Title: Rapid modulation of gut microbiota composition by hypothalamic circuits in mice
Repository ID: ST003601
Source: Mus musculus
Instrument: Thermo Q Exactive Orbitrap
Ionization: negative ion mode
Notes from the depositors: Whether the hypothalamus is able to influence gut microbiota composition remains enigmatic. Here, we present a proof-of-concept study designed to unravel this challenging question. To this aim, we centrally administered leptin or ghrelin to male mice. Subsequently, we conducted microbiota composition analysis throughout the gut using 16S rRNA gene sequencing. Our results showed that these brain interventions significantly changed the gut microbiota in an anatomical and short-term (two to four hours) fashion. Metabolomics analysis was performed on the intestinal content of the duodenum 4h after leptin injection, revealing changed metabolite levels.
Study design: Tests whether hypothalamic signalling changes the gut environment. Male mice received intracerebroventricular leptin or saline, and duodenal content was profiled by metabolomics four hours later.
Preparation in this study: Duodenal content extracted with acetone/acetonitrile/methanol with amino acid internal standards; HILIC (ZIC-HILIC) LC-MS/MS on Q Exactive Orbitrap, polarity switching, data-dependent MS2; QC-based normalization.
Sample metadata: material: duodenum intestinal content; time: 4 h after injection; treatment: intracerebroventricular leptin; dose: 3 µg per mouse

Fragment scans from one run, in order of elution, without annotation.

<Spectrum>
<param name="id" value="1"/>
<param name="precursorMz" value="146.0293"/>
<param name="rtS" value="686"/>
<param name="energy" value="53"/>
<mzs>51.1651 58.7525 68.1683 71.2435 76.2985 77.5550 94.5670 101.3209 102.0570 107.3216 113.6410 128.0367 129.1768</mzs>
<intensities>14 13 15 12 13 15 14 14 100 13 16 41 15</intensities>
</Spectrum>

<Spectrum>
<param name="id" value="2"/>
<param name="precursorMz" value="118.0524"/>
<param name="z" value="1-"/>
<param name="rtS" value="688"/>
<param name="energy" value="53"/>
<mzs>72.0093 74.0250 118.0525</mzs>
<intensities>45 100 33</intensities>
</Spectrum>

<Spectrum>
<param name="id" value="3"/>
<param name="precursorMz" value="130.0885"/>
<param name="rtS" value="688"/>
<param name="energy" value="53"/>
<mzs>53.0769 59.8907 61.9884 63.8957 77.9980 88.0411 130.0887</mzs>
<intensities>7 7 8 7 8 100 36</intensities>
</Spectrum>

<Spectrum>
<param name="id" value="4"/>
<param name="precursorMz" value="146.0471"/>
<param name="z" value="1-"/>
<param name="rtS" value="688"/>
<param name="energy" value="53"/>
<mzs>61.9885 91.9916 102.0571 103.0606 129.0403</mzs>
<intensities>25 51 22 100 56</intensities>
</Spectrum>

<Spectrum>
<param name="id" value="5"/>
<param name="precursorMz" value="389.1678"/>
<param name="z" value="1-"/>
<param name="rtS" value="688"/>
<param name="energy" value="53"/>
<mzs>50.0630 62.9078 87.9488 91.9918 102.0573 128.0367 146.0467 389.1711</mzs>
<intensities>28 26 31 56 50 53 39 100</intensities>
</Spectrum>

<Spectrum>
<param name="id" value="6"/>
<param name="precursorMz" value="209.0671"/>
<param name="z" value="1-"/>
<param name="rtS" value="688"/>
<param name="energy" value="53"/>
<mzs>50.5802 51.7667 55.0970 61.9883 63.1227 91.9918 106.1507 119.0935 151.5169 156.4388</mzs>
<intensities>13 15 16 100 16 28 21 22 23 25</intensities>
</Spectrum>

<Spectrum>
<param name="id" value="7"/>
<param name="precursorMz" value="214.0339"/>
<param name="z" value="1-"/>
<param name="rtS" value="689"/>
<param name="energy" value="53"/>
<mzs>91.9909 102.0575 146.0476 171.0846</mzs>
<intensities>100 97 99 78</intensities>
</Spectrum>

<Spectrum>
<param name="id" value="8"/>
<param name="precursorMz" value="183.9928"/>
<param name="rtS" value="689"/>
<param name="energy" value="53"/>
<mzs>50.0796 68.9959 69.9992 91.9924 113.9898</mzs>
<intensities>13 100 19 30 18</intensities>
</Spectrum>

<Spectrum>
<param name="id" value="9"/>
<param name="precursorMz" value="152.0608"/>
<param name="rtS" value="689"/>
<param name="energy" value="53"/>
<mzs>58.9888 91.9908 107.0678 134.0508</mzs>
<intensities>65 82 71 100</intensities>
</Spectrum>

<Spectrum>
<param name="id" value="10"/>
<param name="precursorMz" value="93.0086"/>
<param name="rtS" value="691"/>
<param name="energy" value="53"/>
<mzs>65.0146 93.0101</mzs>
<intensities>100 93</intensities>
</Spectrum>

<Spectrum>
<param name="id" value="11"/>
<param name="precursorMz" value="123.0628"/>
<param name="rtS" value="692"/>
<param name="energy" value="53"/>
<mzs>57.6081 75.0130 75.2007 76.1301 77.0288 78.5709 91.9925 95.1985 95.2709</mzs>
<intensities>29 55 33 27 100 29 38 31 33</intensities>
</Spectrum>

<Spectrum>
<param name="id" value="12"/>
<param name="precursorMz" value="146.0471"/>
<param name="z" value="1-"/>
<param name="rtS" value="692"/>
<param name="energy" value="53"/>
<mzs>58.4453 66.6407 91.9908 102.0573 104.0612</mzs>
<intensities>34 42 100 80 75</intensities>
</Spectrum>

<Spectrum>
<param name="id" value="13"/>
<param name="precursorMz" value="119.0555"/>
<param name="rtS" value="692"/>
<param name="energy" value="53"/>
<mzs>51.2724 63.5228 73.3779 74.0251 77.1732 80.3029 80.8160 91.9918 103.8242 111.6647 112.9304</mzs>
<intensities>52 68 68 98 66 61 70 100 81 69 68</intensities>
</Spectrum>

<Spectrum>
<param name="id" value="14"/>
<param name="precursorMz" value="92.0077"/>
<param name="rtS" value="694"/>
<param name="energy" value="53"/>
<mzs>51.0724 71.8849 75.9966 82.4370</mzs>
<intensities>89 100 92 100</intensities>
</Spectrum>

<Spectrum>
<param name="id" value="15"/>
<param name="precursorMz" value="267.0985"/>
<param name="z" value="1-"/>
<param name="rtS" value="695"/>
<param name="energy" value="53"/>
<mzs>70.8809 73.0411 80.0306 91.9920 119.0521 169.0924 232.0023</mzs>
<intensities>26 100 27 89 34 34 32</intensities>
</Spectrum>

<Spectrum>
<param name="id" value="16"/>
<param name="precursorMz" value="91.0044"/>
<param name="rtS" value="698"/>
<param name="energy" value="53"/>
<mzs>51.6261 61.1040 67.3051 73.1646 77.5712 79.1875 86.7156</mzs>
<intensities>89 100 83 95 89 92 100</intensities>
</Spectrum>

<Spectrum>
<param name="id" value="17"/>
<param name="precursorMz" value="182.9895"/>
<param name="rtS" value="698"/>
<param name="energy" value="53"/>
<mzs>68.9958 112.9871</mzs>
<intensities>100 22</intensities>
</Spectrum>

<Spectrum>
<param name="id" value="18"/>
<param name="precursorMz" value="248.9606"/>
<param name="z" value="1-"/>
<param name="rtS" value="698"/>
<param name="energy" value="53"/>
<mzs>84.9912 91.9915 112.9873</mzs>
<intensities>6 6 100</intensities>
</Spectrum>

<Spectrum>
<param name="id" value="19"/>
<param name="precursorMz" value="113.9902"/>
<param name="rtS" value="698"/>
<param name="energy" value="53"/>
<mzs>56.2503 91.9913</mzs>
<intensities>21 100</intensities>
</Spectrum>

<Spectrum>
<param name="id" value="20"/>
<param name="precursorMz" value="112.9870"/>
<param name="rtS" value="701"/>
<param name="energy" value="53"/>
<mzs>62.3519 68.9961 84.9916 91.9900 93.6059 102.4170</mzs>
<intensities>23 100 65 45 21 23</intensities>
</Spectrum>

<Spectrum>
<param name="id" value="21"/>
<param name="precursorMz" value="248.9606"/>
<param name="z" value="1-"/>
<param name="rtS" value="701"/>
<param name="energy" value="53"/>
<mzs>71.5261 72.6228 80.5281 84.3860 89.1383 91.9914 96.0518 167.9973</mzs>
<intensities>79 83 74 69 77 82 74 100</intensities>
</Spectrum>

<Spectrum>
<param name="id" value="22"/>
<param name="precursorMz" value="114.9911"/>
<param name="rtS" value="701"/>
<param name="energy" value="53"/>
<mzs>69.0141 74.3433 91.9872 91.9933 95.8066 97.7779</mzs>
<intensities>20 18 50 100 19 22</intensities>
</Spectrum>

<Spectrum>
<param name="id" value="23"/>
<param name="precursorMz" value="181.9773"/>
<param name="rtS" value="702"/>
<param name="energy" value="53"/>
<mzs>91.9897 92.9610 113.9903 147.9187</mzs>
<intensities>100 57 81 56</intensities>
</Spectrum>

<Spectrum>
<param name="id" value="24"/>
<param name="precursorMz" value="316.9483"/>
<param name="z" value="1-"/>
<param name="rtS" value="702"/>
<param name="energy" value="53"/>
<mzs>88.0488 89.0011 91.9917 113.9902 248.2784</mzs>
<intensities>49 45 100 87 50</intensities>
</Spectrum>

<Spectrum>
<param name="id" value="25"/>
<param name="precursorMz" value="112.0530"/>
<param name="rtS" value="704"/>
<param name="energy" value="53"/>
<mzs>59.8366 64.5131 71.1500 74.1274 77.4412 77.9884 91.9902 92.6054 112.0531</mzs>
<intensities>3 4 4 4 4 4 7 6 100</intensities>
</Spectrum>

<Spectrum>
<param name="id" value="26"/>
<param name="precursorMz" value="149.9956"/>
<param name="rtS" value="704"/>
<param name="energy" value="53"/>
<mzs>59.9408 91.9879 91.9945 127.0527 129.0526</mzs>
<intensities>24 100 83 27 32</intensities>
</Spectrum>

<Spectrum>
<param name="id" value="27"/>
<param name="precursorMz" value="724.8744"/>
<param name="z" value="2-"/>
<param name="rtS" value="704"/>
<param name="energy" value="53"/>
<mzs>112.9872 141.4994 220.4420 316.9527 452.9261 520.9097 588.8984 656.8859 780.3802</mzs>
<intensities>100 7 6 8 27 8 41 14 8</intensities>
</Spectrum>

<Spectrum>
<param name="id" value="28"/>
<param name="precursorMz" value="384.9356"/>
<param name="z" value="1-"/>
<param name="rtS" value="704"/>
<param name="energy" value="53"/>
<mzs>87.1177 91.9874 91.9925 112.9872 135.8982</mzs>
<intensities>27 28 100 38 27</intensities>
</Spectrum>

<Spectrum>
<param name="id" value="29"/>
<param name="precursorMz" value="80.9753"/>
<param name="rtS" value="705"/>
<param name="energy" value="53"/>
<mzs>52.2024 52.6281 67.5293 69.4222 72.6668</mzs>
<intensities>73 68 78 100 78</intensities>
</Spectrum>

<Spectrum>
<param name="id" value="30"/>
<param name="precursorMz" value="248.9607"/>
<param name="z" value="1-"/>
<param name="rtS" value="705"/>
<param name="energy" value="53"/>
<mzs>65.1488 91.9924 92.0544 99.2804 109.4699 129.2599 153.3130 166.9880</mzs>
<intensities>85 100 77 81 90 95 85 91</intensities>
</Spectrum>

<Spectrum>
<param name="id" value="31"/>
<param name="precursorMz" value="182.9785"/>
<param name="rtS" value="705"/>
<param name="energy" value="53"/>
<mzs>68.9959 112.9872</mzs>
<intensities>100 24</intensities>
</Spectrum>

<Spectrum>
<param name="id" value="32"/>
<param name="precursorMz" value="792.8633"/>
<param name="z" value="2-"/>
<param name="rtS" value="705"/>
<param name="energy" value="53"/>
<mzs>112.9871 134.0596 145.3667 163.4321 419.5177 481.8257 520.9123 588.8964 656.8915 724.8780 743.6396 780.3660 946.3592 1124.1019 1315.0729</mzs>
<intensities>100 14 11 16 16 19 40 31 75 22 22 28 21 25 20</intensities>
</Spectrum>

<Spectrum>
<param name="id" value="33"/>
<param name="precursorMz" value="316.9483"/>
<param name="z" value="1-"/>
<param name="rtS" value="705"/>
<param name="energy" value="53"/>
<mzs>56.4500 60.4264 61.5349 63.2914 72.1730 82.7825 91.9899 93.1307 103.8665 117.4591 236.3098</mzs>
<intensities>44 45 33 38 45 34 100 41 36 38 49</intensities>
</Spectrum>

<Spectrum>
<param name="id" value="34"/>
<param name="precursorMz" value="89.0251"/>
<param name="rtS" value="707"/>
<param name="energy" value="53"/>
<mzs>51.7032 61.0542 87.0092 89.0252</mzs>
<intensities>3 3 3 100</intensities>
</Spectrum>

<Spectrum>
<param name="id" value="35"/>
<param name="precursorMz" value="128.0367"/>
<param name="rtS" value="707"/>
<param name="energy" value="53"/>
<mzs>52.0613 91.9906 109.9311 128.0368</mzs>
<intensities>8 11 8 100</intensities>
</Spectrum>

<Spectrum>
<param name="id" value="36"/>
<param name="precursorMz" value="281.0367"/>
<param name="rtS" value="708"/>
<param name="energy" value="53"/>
<mzs>64.8902 84.0463 91.9920 127.0529 133.1432 145.0626 213.0514 231.8141</mzs>
<intensities>16 24 54 44 21 100 27 25</intensities>
</Spectrum>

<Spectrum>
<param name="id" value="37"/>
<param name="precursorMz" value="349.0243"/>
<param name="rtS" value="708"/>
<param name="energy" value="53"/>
<mzs>58.0754 93.8568 101.0236 114.9185 127.0528 145.0634 213.0502</mzs>
<intensities>24 28 31 28 46 100 44</intensities>
</Spectrum>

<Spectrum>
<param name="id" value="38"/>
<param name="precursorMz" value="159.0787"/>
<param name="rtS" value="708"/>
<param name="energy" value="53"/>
<mzs>57.5648 63.5752 64.3196 64.8618 65.0109 76.7450 87.6250 88.0411 98.6557 121.8122 124.1271 124.5331 131.2318</mzs>
<intensities>84 70 90 99 75 79 88 100 79 94 100 96 90</intensities>
</Spectrum>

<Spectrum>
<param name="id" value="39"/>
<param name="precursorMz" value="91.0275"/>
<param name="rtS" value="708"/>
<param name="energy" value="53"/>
<mzs>51.0973 56.5868 58.3421 64.4172</mzs>
<intensities>86 100 87 91</intensities>
</Spectrum>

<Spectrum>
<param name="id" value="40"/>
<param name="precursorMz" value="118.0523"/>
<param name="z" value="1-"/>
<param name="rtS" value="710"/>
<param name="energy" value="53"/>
<mzs>72.0093 74.0250 91.9913 102.9904 118.0523</mzs>
<intensities>56 100 9 7 31</intensities>
</Spectrum>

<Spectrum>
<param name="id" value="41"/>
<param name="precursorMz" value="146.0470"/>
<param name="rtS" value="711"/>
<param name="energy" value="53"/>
<mzs>61.9641 64.0423 91.9912 102.0574</mzs>
<intensities>43 34 66 100</intensities>
</Spectrum>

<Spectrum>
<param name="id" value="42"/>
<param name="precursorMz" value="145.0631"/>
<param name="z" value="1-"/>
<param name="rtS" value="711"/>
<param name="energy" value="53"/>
<mzs>84.9520 102.0574 117.0639 131.1573</mzs>
<intensities>41 100 44 42</intensities>
</Spectrum>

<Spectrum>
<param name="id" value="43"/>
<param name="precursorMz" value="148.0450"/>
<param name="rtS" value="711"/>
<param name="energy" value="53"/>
<mzs>55.1274 63.9675 65.3083 66.0751 74.5525 86.4751 89.2763 102.7740 127.7625</mzs>
<intensities>69 72 65 68 76 87 100 80 87</intensities>
</Spectrum>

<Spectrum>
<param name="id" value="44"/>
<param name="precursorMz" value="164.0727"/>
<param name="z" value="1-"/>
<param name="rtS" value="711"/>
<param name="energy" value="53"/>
<mzs>52.8866 57.4490 66.9324 78.2876 91.9928 94.7692 147.0465</mzs>
<intensities>25 27 32 27 100 35 42</intensities>
</Spectrum>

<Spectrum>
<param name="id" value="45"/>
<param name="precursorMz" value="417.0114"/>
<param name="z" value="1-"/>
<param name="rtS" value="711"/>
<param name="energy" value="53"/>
<mzs>65.5585 130.7151 145.0638 158.2899 195.0900 381.1336 402.5514</mzs>
<intensities>29 30 100 31 42 33 40</intensities>
</Spectrum>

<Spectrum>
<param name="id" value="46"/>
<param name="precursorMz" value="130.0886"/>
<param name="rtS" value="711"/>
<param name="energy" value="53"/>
<mzs>50.0283 61.9884 88.0412 91.9880 91.9939 127.1524 130.0886</mzs>
<intensities>8 100 13 18 22 10 24</intensities>
</Spectrum>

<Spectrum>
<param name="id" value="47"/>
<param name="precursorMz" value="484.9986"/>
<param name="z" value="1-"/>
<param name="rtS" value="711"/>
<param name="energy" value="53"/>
<mzs>80.0587 91.9892 145.0637 153.9433 187.8948 236.8982 322.1922 354.2677 363.1709 411.0936</mzs>
<intensities>46 100 56 44 49 37 40 44 42 51</intensities>
</Spectrum>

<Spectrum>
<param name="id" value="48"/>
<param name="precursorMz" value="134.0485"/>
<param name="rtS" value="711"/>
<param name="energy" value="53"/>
<mzs>50.2224 55.4584 91.0488 107.0375 118.6979 129.4933 134.0484</mzs>
<intensities>24 24 27 36 29 29 100</intensities>
</Spectrum>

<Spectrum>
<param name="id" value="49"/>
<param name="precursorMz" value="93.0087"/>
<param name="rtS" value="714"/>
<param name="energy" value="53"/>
<mzs>50.0147 55.0847 55.8919 56.9587 56.9614 57.9807 58.9809 59.0272 63.9738 64.0069 64.0315 65.0145 81.0496 87.0268</mzs>
<intensities>53 40 49 52 51 45 44 54 43 45 54 100 48 49</intensities>
</Spectrum>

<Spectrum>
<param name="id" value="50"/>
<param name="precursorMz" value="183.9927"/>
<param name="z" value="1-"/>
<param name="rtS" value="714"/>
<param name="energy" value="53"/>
<mzs>68.9958 69.9994 88.9983 91.9902 113.9906 148.9346</mzs>
<intensities>100 46 10 17 14 13</intensities>
</Spectrum>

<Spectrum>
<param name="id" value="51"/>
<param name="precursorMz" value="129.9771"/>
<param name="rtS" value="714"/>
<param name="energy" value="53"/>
<mzs>61.9884 88.0411 126.8343</mzs>
<intensities>100 8 4</intensities>
</Spectrum>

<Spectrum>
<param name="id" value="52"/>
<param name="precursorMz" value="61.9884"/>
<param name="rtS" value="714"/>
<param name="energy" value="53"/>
<mzs>56.0224 61.9883</mzs>
<intensities>1 100</intensities>
</Spectrum>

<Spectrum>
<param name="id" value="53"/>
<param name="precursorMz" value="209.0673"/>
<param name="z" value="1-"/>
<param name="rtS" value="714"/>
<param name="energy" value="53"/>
<mzs>61.8346 67.3124 71.5531 72.4158 77.6716 107.1806 123.1348</mzs>
<intensities>72 64 62 67 72 91 100</intensities>
</Spectrum>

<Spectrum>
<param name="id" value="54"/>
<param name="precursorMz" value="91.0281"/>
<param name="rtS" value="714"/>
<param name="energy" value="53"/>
<mzs>78.7755</mzs>
<intensities>100</intensities>
</Spectrum>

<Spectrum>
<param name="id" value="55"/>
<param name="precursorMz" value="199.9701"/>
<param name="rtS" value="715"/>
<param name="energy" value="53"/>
<mzs>51.9566 79.9576 80.9657 91.9886 91.9937</mzs>
<intensities>18 28 100 25 45</intensities>
</Spectrum>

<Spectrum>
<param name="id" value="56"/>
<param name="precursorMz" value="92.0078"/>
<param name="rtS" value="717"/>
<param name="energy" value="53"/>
<mzs>51.3471 87.0996</mzs>
<intensities>65 100</intensities>
</Spectrum>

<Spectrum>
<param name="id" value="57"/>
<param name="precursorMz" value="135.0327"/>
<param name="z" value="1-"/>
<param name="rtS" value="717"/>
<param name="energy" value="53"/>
<mzs>65.0145 66.0099 89.0250 92.0263 135.0328</mzs>
<intensities>34 20 13 100 68</intensities>
</Spectrum>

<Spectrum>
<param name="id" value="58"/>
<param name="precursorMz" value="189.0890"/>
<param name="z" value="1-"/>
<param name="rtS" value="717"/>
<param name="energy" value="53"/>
<mzs>61.9886 74.0253 84.8821 91.9922 97.0417 101.0731 144.9479 145.0636</mzs>
<intensities>86 54 26 63 41 42 33 100</intensities>
</Spectrum>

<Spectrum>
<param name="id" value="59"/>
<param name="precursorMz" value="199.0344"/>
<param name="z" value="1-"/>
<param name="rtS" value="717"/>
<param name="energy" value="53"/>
<mzs>70.0302 72.0094 94.9435 113.0373 114.0210 131.0474</mzs>
<intensities>32 48 26 77 90 100</intensities>
</Spectrum>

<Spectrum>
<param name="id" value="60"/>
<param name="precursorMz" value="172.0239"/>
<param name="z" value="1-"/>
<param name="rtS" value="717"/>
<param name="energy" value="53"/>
<mzs>59.2770 64.6258 72.0094 74.0250 80.1399 104.0366 156.2171</mzs>
<intensities>18 14 24 58 17 100 16</intensities>
</Spectrum>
